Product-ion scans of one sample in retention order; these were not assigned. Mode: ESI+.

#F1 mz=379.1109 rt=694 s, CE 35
- Dominant, 40-100%: 247.0909
- Intermediate, 10-40%: 132.9200, 208.9379
- Minor, 0-10%: 361.2578

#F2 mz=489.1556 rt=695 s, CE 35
- Dominant, 40-100%: 312.9385, 357.1077, 312.1576, 391.1487
- Intermediate, 10-40%: 471.9320, 319.2776, 358.1680, 268.2020
- Minor, 0-10%: 308.9557, 454.0796, 325.3741, 354.8084

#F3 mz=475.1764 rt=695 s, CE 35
- Dominant, 40-100%: 457.0889, 342.9878, 415.9227, 316.9036, 275.2166, 341.9434, 337.0185, 215.2378
- Intermediate, 10-40%: 382.8478, 329.0549, 322.9391, 457.8397, 443.0090, 360.3859

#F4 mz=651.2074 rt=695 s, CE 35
- Dominant, 40-100%: 338.9005, 321.1257, 519.0253, 552.9102
- Intermediate, 10-40%: 518.0616, 325.3145, 500.8720
- Minor, 0-10%: 503.9543, 367.1218, 633.1727, 471.3766, 590.0164, 275.1224, 455.3370

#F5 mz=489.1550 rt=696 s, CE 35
- Dominant, 40-100%: 357.0159, 373.9325, 470.9422, 472.2494, 241.2451
- Intermediate, 10-40%: 469.9941, 311.8117, 326.9785, 358.1093, 313.3645, 415.4106, 342.9283, 369.2250, 360.3220

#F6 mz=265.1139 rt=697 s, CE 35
- Dominant, 40-100%: 133.0215, 121.9974, 219.1402
- Intermediate, 10-40%: 143.8929, 247.1909, 249.0728, 156.0894
- Minor, 0-10%: 236.9540, 256.8528, 206.8975, 250.0596

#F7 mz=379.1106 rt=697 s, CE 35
- Dominant, 40-100%: 246.9696
- Intermediate, 10-40%: 132.9904, 361.1308, 208.9709
- Minor, 0-10%: 217.1145

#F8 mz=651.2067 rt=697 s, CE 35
- Dominant, 40-100%: 338.8142, 321.1648, 518.9007, 552.9010, 505.0228
- Intermediate, 10-40%: 325.1949, 504.3483, 487.0712, 500.8591, 198.9651
- Minor, 0-10%: 475.1363, 292.9567, 470.9369, 413.3696

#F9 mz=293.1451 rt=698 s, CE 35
- Dominant, 40-100%: 146.9866
- Intermediate, 10-40%: 275.1967
- Minor, 0-10%: 263.0465, 129.9133

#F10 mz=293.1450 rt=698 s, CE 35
- Dominant, 40-100%: 146.9102
- Intermediate, 10-40%: 275.2111
- Minor, 0-10%: 129.9099

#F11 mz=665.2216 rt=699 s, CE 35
- Dominant, 40-100%: 519.0759, 533.1257
- Intermediate, 10-40%: 518.4340, 500.3494, 566.9050, 564.1138, 645.9199, 356.4175, 560.2288, 457.2397
- Minor, 0-10%: 514.0734, 469.2294, 571.8147, 582.1582

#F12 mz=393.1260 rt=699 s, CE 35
- Dominant, 40-100%: 146.9461
- Intermediate, 10-40%: 129.9839
- Minor, 0-10%: 208.9164

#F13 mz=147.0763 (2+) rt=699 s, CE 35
- Dominant, 40-100%: 129.8813

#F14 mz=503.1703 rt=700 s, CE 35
- Dominant, 40-100%: 340.3198, 333.5745, 405.5021

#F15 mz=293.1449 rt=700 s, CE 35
- Dominant, 40-100%: 146.9180
- Minor, 0-10%: 275.1126, 129.9807

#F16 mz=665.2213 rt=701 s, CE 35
- Dominant, 40-100%: 519.2217
- Intermediate, 10-40%: 500.3692, 647.0926, 516.9118, 647.7760, 567.0042, 566.2987, 565.0294, 533.1293
- Minor, 0-10%: 503.0835, 306.8857, 620.7385, 433.2042

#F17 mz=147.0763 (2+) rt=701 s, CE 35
- Dominant, 40-100%: 129.9202

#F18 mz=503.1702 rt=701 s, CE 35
- Dominant, 40-100%: 485.5065, 323.2081, 349.9676, 467.4969, 341.3137, 357.1584

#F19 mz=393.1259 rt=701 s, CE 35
- Dominant, 40-100%: 147.0008
- Intermediate, 10-40%: 130.0105

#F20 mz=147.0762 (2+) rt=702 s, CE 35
- Dominant, 40-100%: 129.9341

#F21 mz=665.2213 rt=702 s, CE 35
- Dominant, 40-100%: 518.9195
- Intermediate, 10-40%: 483.0149, 567.3098
- Minor, 0-10%: 565.5892

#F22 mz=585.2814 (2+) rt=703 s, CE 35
- Dominant, 40-100%: 486.8539, 567.3611, 568.0115, 485.1444
- Intermediate, 10-40%: 341.1356, 439.2558, 256.9407

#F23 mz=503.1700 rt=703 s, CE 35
- Dominant, 40-100%: 405.0861, 485.1622, 313.0958

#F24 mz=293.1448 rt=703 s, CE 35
- Dominant, 40-100%: 148.0314, 146.9224
- Intermediate, 10-40%: 276.1784, 275.2744, 131.9024
- Minor, 0-10%: 174.9448, 223.1737

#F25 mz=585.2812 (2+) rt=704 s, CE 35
- Dominant, 40-100%: 486.6176, 550.1511, 487.4644

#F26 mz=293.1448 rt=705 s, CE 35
- Dominant, 40-100%: 147.0527, 148.0638
- Intermediate, 10-40%: 276.1437, 193.2437
- Minor, 0-10%: 205.2495, 249.9659, 265.9031, 164.1666

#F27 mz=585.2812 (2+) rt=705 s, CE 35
- Dominant, 40-100%: 342.1698, 439.7378, 401.2051, 568.5630

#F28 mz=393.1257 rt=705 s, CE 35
- Dominant, 40-100%: 146.9859
- Intermediate, 10-40%: 130.0240

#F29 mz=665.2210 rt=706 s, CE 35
- Dominant, 40-100%: 520.0283
- Intermediate, 10-40%: 648.2499, 393.7750

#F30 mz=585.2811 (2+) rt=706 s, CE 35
- Dominant, 40-100%: 547.1967, 381.0024, 526.4484, 456.2288
- Intermediate, 10-40%: 468.7585

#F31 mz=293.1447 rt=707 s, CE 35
- Dominant, 40-100%: 147.9887, 146.9787
- Intermediate, 10-40%: 131.1414, 275.0726
- Minor, 0-10%: 132.1400, 258.1020, 164.9824, 276.0946

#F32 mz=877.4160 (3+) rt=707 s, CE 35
- Dominant, 40-100%: 667.7379

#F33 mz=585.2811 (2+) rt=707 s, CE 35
- Dominant, 40-100%: 356.8298, 371.2676, 485.2575, 486.8224

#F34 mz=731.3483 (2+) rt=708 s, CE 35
- Dominant, 40-100%: 485.1155, 423.2302, 713.1066, 369.0024, 595.2132
- Intermediate, 10-40%: 405.3147, 388.8812

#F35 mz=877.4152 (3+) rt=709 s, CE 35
- Dominant, 40-100%: 876.6506

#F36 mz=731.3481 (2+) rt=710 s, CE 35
- Dominant, 40-100%: 584.5207, 594.9898, 484.8658, 309.2565
- Intermediate, 10-40%: 567.1904

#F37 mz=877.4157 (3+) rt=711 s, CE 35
- Dominant, 40-100%: 876.4913

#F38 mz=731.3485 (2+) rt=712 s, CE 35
- Dominant, 40-100%: 585.2528, 595.4572
- Intermediate, 10-40%: 548.8763, 566.8079, 491.7894, 713.4691

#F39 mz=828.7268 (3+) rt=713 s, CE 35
- Dominant, 40-100%: 743.1133, 582.2659

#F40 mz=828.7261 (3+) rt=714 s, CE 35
- Dominant, 40-100%: 767.9169

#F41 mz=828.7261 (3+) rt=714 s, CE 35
- Dominant, 40-100%: 666.3044, 326.0223

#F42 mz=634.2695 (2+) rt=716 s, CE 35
- Dominant, 40-100%: 501.2639, 536.1277, 469.9896

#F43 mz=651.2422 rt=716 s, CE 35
- Dominant, 40-100%: 553.0482, 505.0419
- Minor, 0-10%: 271.2977, 307.1058

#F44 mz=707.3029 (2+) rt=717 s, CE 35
- Dominant, 40-100%: 463.1494, 372.1983, 652.7881

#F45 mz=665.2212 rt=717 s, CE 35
- Dominant, 40-100%: 520.1569, 568.1143, 321.0009
- Intermediate, 10-40%: 339.0405, 519.3015

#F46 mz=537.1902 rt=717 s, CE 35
- Dominant, 40-100%: 439.2354
- Intermediate, 10-40%: 357.1390, 213.1338, 519.3994

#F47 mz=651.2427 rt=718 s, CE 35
- Dominant, 40-100%: 504.8493, 553.2530
- Intermediate, 10-40%: 507.1164

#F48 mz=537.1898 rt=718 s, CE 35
- Dominant, 40-100%: 439.0880
- Intermediate, 10-40%: 505.0439, 491.3788, 374.0405

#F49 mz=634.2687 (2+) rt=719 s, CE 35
- Dominant, 40-100%: 472.3398, 488.0297, 443.9432, 616.3322
- Intermediate, 10-40%: 390.0940

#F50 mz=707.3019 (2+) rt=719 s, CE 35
- Dominant, 40-100%: 561.1214
- Intermediate, 10-40%: 609.1489, 486.8966, 689.4793

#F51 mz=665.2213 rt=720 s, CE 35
- Dominant, 40-100%: 320.9976
- Intermediate, 10-40%: 338.6768, 520.2586, 630.2886
- Minor, 0-10%: 502.1105, 401.3939, 325.0314, 274.9663, 500.2828, 518.7043

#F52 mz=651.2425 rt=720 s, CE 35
- Dominant, 40-100%: 505.0256, 553.2211
- Intermediate, 10-40%: 423.3085, 534.7711, 438.9148, 591.0963, 504.0889, 455.1459, 633.0027

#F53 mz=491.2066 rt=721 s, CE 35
- Dominant, 40-100%: 345.1935, 147.0688
- Intermediate, 10-40%: 209.1841

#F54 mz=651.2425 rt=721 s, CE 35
- Dominant, 40-100%: 486.9354, 289.0682, 324.8245
- Intermediate, 10-40%: 506.1725, 551.9741, 259.1008, 505.5591, 634.2336, 554.0468
- Minor, 0-10%: 342.8777

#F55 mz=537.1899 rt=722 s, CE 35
- Dominant, 40-100%: 439.1789, 422.0805
- Intermediate, 10-40%: 519.8613, 519.0250

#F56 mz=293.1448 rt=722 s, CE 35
- Dominant, 40-100%: 146.9128
- Minor, 0-10%: 130.0021

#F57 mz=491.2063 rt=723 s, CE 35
- Dominant, 40-100%: 147.0825, 345.3176, 149.0634, 420.2941
- Intermediate, 10-40%: 288.2291, 446.2261

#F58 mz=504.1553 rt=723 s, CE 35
- Dominant, 40-100%: 148.0656, 485.3483
- Intermediate, 10-40%: 487.0650, 358.2012

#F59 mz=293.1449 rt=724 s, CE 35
- Dominant, 40-100%: 146.9342
- Minor, 0-10%: 129.9176, 275.0852

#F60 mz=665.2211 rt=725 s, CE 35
- Dominant, 40-100%: 518.2042, 527.4471, 566.9731
- Intermediate, 10-40%: 519.0582, 647.9800, 483.1127, 323.2265, 647.2058, 543.3782, 438.1243

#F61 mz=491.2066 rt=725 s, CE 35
- Dominant, 40-100%: 472.9913, 344.7855, 344.1364, 361.3019, 474.3308

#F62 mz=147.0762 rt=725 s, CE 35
- Dominant, 40-100%: 129.9299

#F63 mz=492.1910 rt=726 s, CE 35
- Dominant, 40-100%: 147.9009
- Minor, 0-10%: 183.0347, 346.0712

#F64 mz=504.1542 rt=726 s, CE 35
- Dominant, 40-100%: 147.9321
- Minor, 0-10%: 321.9655, 368.4014, 356.9946

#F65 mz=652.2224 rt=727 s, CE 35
- Dominant, 40-100%: 324.9457, 486.8630
- Intermediate, 10-40%: 472.0705, 634.1517, 553.9391
- Minor, 0-10%: 307.1337, 504.9079, 342.7646, 247.0915, 591.3799, 503.4327, 270.9696, 306.3203, 320.7059

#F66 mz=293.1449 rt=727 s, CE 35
- Dominant, 40-100%: 202.0571
- Intermediate, 10-40%: 146.9986

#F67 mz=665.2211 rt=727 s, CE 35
- Dominant, 40-100%: 518.1701, 322.8371, 519.3824, 517.5031, 566.9211, 483.3693
- Intermediate, 10-40%: 545.9241, 481.9828, 308.2163, 535.8591, 647.1550, 475.1050, 605.1016

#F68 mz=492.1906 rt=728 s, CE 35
- Dominant, 40-100%: 147.9499
- Intermediate, 10-40%: 183.0419
- Minor, 0-10%: 344.8752

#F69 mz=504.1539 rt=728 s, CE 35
- Dominant, 40-100%: 147.9961
- Intermediate, 10-40%: 486.0392
- Minor, 0-10%: 358.1652, 312.2096, 314.3674, 319.3245

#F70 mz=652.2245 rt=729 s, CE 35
- Dominant, 40-100%: 325.0240, 486.9513, 289.1042
- Intermediate, 10-40%: 472.2341, 505.0169, 324.2674, 306.7304
- Minor, 0-10%: 486.3294, 469.2643, 433.1384, 468.5693, 342.9379, 634.0963, 271.0891

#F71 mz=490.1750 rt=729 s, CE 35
- Dominant, 40-100%: 361.1987, 148.0552
- Intermediate, 10-40%: 378.0157, 379.1028
- Minor, 0-10%: 265.0793, 471.8622, 360.2489

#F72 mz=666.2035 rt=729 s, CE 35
- Dominant, 40-100%: 338.8882, 321.1398, 324.8744
- Intermediate, 10-40%: 518.8860, 500.8727, 356.9328
- Minor, 0-10%: 482.9043, 302.9828, 274.8306, 647.5193

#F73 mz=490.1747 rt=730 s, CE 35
- Dominant, 40-100%: 379.1505, 147.9828, 360.8160
- Intermediate, 10-40%: 184.1108
- Minor, 0-10%: 378.1608, 361.4359

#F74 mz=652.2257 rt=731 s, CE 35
- Dominant, 40-100%: 324.8641, 486.7718, 288.8742
- Intermediate, 10-40%: 504.9323, 472.1083
- Minor, 0-10%: 634.1013, 554.3071, 271.0538, 468.9239, 307.3481, 338.8007, 253.2102, 306.6761, 342.8825

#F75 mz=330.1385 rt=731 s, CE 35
- Dominant, 40-100%: 147.9399
- Intermediate, 10-40%: 312.0566
- Minor, 0-10%: 239.0149, 130.0254

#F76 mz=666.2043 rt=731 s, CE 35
- Dominant, 40-100%: 321.1142, 339.0314, 324.9044
- Intermediate, 10-40%: 518.6564, 500.6896, 338.3937, 356.9205
- Minor, 0-10%: 483.1769, 568.0422, 517.9605, 501.3210

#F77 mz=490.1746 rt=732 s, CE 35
- Dominant, 40-100%: 148.0350, 360.1738, 378.4107, 361.0844
- Intermediate, 10-40%: 379.1494, 185.0979, 392.0814

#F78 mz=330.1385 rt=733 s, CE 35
- Dominant, 40-100%: 147.9701
- Intermediate, 10-40%: 239.1518
- Minor, 0-10%: 312.1788, 210.0703

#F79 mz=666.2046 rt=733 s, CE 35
- Dominant, 40-100%: 321.0274, 338.8282, 325.0704
- Intermediate, 10-40%: 518.8522, 356.8516
- Minor, 0-10%: 483.0377, 568.0993, 500.8430

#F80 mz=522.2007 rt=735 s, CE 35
- Dominant, 40-100%: 147.9587, 183.0494
- Intermediate, 10-40%: 340.3122, 165.0505
- Minor, 0-10%: 329.9844

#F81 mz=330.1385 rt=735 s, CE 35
- Dominant, 40-100%: 148.0188
- Intermediate, 10-40%: 239.1105
- Minor, 0-10%: 312.2813, 311.2514, 223.0232, 262.1968

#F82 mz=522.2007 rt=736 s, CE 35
- Dominant, 40-100%: 148.0235, 183.0289
- Intermediate, 10-40%: 340.2347
- Minor, 0-10%: 330.0623, 164.8808, 325.0542, 504.5657

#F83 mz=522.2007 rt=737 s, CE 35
- Dominant, 40-100%: 147.9877, 183.0415, 149.0238, 340.3743
- Intermediate, 10-40%: 184.0108
- Minor, 0-10%: 333.2256, 491.1170, 424.9575, 460.9432, 341.2502, 326.1974, 305.9648, 393.0119, 325.2242

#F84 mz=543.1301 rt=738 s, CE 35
- Dominant, 40-100%: 381.1332
- Intermediate, 10-40%: 363.1600

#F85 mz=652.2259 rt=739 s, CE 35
- Dominant, 40-100%: 325.0278
- Intermediate, 10-40%: 343.1025, 325.9438, 491.0167, 489.9766, 310.2742, 451.1676
- Minor, 0-10%: 554.9981, 451.8804, 344.1043

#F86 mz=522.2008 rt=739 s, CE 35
- Dominant, 40-100%: 148.0577, 183.1410, 184.0257
- Intermediate, 10-40%: 325.6724, 298.3124, 340.8654, 390.1538, 271.2889

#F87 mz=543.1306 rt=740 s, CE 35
- Dominant, 40-100%: 381.1077
- Intermediate, 10-40%: 363.1390

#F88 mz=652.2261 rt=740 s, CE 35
- Dominant, 40-100%: 490.0245, 324.8826, 491.1304
- Intermediate, 10-40%: 271.1141, 311.2157

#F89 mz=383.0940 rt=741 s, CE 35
- Dominant, 40-100%: 220.9949, 291.0160
- Intermediate, 10-40%: 365.2635, 338.1122, 201.0735, 291.8877, 171.1517, 282.2289, 264.9234
- Minor, 0-10%: 189.1648, 190.2449, 343.2426, 254.3118, 366.3860

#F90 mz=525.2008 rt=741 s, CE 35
- Dominant, 40-100%: 443.9549
- Intermediate, 10-40%: 362.9752, 257.2609, 444.8123
- Minor, 0-10%: 434.2463, 427.4556

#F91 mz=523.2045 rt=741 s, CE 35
- Dominant, 40-100%: 148.0524, 302.3314, 181.0951, 290.9256, 290.1753
- Intermediate, 10-40%: 432.3934

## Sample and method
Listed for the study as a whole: Petroselinum crispum, blank sample
Mass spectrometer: LTQ-FT (Thermo Fisher Scientific)
Sample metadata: cultivar: Paramount; treatment: cultivation shelf grown, 34S labeled; tissue: root
Title: LC-MS analysis of parsley
